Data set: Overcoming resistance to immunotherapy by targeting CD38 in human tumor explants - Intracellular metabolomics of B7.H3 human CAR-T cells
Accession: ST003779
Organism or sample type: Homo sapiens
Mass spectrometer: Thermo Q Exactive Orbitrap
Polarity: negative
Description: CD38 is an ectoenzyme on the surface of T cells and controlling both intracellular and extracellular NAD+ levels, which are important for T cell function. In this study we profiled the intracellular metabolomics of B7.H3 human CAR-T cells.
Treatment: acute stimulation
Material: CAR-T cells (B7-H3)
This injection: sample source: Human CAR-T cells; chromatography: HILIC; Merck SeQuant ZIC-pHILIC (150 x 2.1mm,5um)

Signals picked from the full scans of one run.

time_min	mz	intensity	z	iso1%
4.91	162.067	9.3e5	-	-
4.91	202.073	8.5e5	-	-
4.91	161.047	8.1e5	-	-
4.91	177.078	8.1e5	-	-
4.91	111.020	7.3e5	-	-
4.91	108.020	7.2e5	-	-
4.91	124.051	7.2e5	-	-
4.91	173.083	6.6e5	-	-
4.91	125.035	6.5e5	-	-
4.91	187.062	6.4e5	-	-
4.91	198.078	6.4e5	-	-
4.91	216.088	6.2e5	-	-
4.91	172.063	6.1e5	-	-
4.91	149.046	6.1e5	-	-
4.91	225.089	6.0e5	-	-
4.91	200.094	5.9e5	-	-
4.91	214.073	5.8e5	-	-
4.91	138.067	5.7e5	-	-
4.91	144.056	5.4e5	-	-
4.91	160.051	5.2e5	-	-
4.91	166.062	5.1e5	-	-
4.91	173.046	4.9e5	-	-
4.91	201.078	4.9e5	-	-
4.91	164.046	4.8e5	-	-
4.91	184.062	4.8e5	-	-
4.91	110.036	4.6e5	-	-
4.91	152.046	4.4e5	-	-
4.91	210.078	3.9e5	-	-
4.91	150.031	3.7e5	-	-
4.91	178.062	3.5e5	-	-
4.91	108.056	3.4e5	-	-
4.91	255.099	3.4e5	-	-
4.91	158.047	3.4e5	-	-
4.91	113.035	3.3e5	-	-
4.91	196.062	3.1e5	-	-
4.91	241.083	3.1e5	-	-
4.91	112.040	3.0e5	-	-
4.91	218.068	2.7e5	-	-
4.91	203.057	2.3e5	-	-
4.91	267.099	2.2e5	-	-
4.91	168.078	2.2e5	-	-
4.91	82.030	2.1e5	-	-
4.91	188.093	1.9e5	-	-
4.91	190.062	1.9e5	-	-
4.91	94.030	1.9e5	-	-
4.91	110.044	1.7e5	-	-
4.91	239.067	1.6e5	-	-
4.91	143.035	1.5e5	-	-
4.91	194.057	1.5e5	-	-
4.93	243.061	4.5e5	-	-
4.93	409.025	3.3e5	-	-
4.93	156.030	2.4e5	-	-
4.95	214.091	1.6e5	-	-
4.97	138.019	2.0e5	-	-
5.01	268.046	1.8e5	-	-
5.03	100.985	1.1e6	-	-
5.03	173.009	7.8e5	-	-
5.03	258.061	6.1e5	-	-
5.03	207.044	5.7e5	-	-
5.03	197.009	4.8e5	-	-
5.03	317.051	3.4e5	-	-
5.05	127.040	1.9e5	-	-
5.09	185.093	6.7e5	-	-
5.11	197.056	2.9e5	-	-
5.11	190.018	1.9e5	-	-
5.11	371.002	1.5e5	-	-
5.13	166.018	6.3e5	-	-
5.14	273.072	5.9e5	-	-
5.14	169.061	5.4e5	-	-
5.14	345.063	4.5e5	-	-
5.14	250.019	2.7e5	-	-
5.14	74.025	1.8e5	-	-
5.14	82.954	1.6e5	-	-
5.14	181.050	1.5e5	-	-
5.16	155.046	5.6e5	-	-
5.16	327.996	4.5e5	-	-
5.16	293.051	2.6e5	-	-
5.16	330.063	2.0e5	-	-
5.16	371.062	1.9e5	-	-
5.18	147.049	1.8e5	-	-
5.20	100.040	3.7e5	-	-
5.20	195.013	1.9e5	-	-
5.22	289.103	1.9e5	-	-
5.24	132.056	1.4e6	-	-
5.24	154.947	1.1e6	-	-
5.24	135.031	1.0e6	-	-
5.24	121.052	7.5e5	-	-
5.24	171.067	7.0e5	-	-
5.24	163.062	6.8e5	-	-
5.24	148.051	6.3e5	-	-
5.24	292.891	5.9e5	-	-
5.24	310.902	5.3e5	-	-
5.24	118.041	5.2e5	-	-
5.24	130.041	5.2e5	-	-
5.24	189.078	3.1e5	-	-
5.24	132.996	2.8e5	-	-
5.24	177.078	2.7e5	-	-
5.24	216.089	2.3e5	-	-
5.24	212.093	1.5e5	-	-
5.26	153.067	1.1e6	1	10
5.26	98.024	9.7e5	-	-
5.26	84.045	3.8e5	-	-
5.26	301.084	3.8e5	-	-
5.26	263.051	1.9e5	-	-
5.26	196.028	1.8e5	-	-
5.28	413.083	1.0e6	-	-
5.28	117.036	9.3e5	-	-
5.28	245.077	2.9e5	-	-
5.28	327.046	2.8e5	-	-
5.28	116.040	2.1e5	-	-
5.28	299.040	2.0e5	-	-
5.28	244.026	1.9e5	-	-
5.28	292.140	1.9e5	-	-
5.28	352.067	1.5e5	-	-
5.32	247.045	5.9e5	-	-
5.32	241.035	4.2e5	-	-
5.32	140.035	2.8e5	-	-
5.32	217.035	2.8e5	-	-
5.34	225.051	9.9e5	-	-
5.34	339.083	1.8e5	-	-
5.34	244.046	1.7e5	-	-
5.36	103.999	3.3e5	-	-
5.36	152.083	1.6e5	-	-
5.36	273.061	1.5e5	-	-
5.38	463.035	3.5e5	1	21
5.38	220.046	3.2e5	-	-
5.38	152.035	3.0e5	-	-
5.38	329.051	2.3e5	-	-
5.38	357.111	1.6e5	-	-
5.40	257.030	9.4e5	1	15
5.40	385.105	7.0e5	1	17
5.40	384.109	2.3e5	-	-
5.40	414.087	2.2e5	-	-
5.40	475.089	2.0e5	-	-
5.42	99.009	5.6e5	-	-
5.42	327.984	3.9e5	-	-
5.42	188.986	3.9e5	-	-
5.42	183.006	2.8e5	-	-
5.42	346.058	2.6e5	-	-
5.42	129.038	2.4e5	-	-
5.42	356.079	2.1e5	-	-
5.42	259.056	1.9e5	-	-
5.42	327.100	1.7e5	-	-
5.44	250.007	8.4e5	-	-
5.44	173.026	5.4e5	-	-
5.44	301.073	4.9e5	-	-
5.44	260.049	3.4e5	-	-
5.44	88.040	3.3e5	-	-
5.44	130.022	2.9e5	-	-
5.44	164.056	2.0e5	-	-
5.44	443.063	1.7e5	-	-
5.44	125.900	1.5e5	-	-
5.45	245.047	1.1e6	-	-
5.45	347.042	7.6e5	1	12
5.45	245.010	3.6e5	-	-
5.45	461.074	3.3e5	-	-
5.45	244.051	2.1e5	-	-
5.45	346.046	1.8e5	-	-
5.45	321.063	1.8e5	-	-
5.45	272.985	1.6e5	-	-
5.47	319.047	1.8e5	-	-
5.47	301.037	1.5e5	-	-
5.49	165.040	6.4e5	-	-
5.49	218.067	2.9e5	-	-
5.49	331.031	2.2e5	-	-
5.49	256.026	1.9e5	-	-
5.49	213.051	1.7e5	-	-
5.51	136.101	6.0e5	-	-
5.51	94.977	1.5e5	-	-
5.53	231.109	3.1e5	-	-
5.55	224.092	3.4e5	-	-
5.57	193.061	6.0e5	-	-
5.57	228.099	3.6e5	-	-
5.57	90.028	2.1e5	-	-
5.61	199.072	3.8e5	-	-
5.61	233.924	2.3e5	-	-
5.63	463.072	3.7e5	-	-
5.63	351.019	1.5e5	-	-
5.65	357.046	2.7e5	-	-
5.65	356.110	1.6e5	-	-
5.69	320.895	1.5e5	-	-
5.71	116.035	4.2e5	-	-
5.74	144.030	2.4e5	-	-
5.74	301.056	1.8e5	-	-
5.76	173.957	2.8e5	-	-
5.76	257.077	2.1e5	-	-
5.78	232.924	1.3e6	-	-
5.78	294.993	7.5e5	-	-
5.78	370.869	3.1e5	-	-
5.78	307.056	2.4e5	-	-
5.78	293.996	2.0e5	-	-
5.78	174.954	1.9e5	-	-
5.80	300.053	1.6e5	-	-
5.82	135.056	1.4e6	-	-
5.82	145.052	1.1e6	-	-
5.82	171.067	1.0e6	-	-
5.82	159.067	1.0e6	-	-
5.82	131.036	1.0e6	-	-
5.82	121.052	9.7e5	-	-
5.82	148.051	9.3e5	-	-
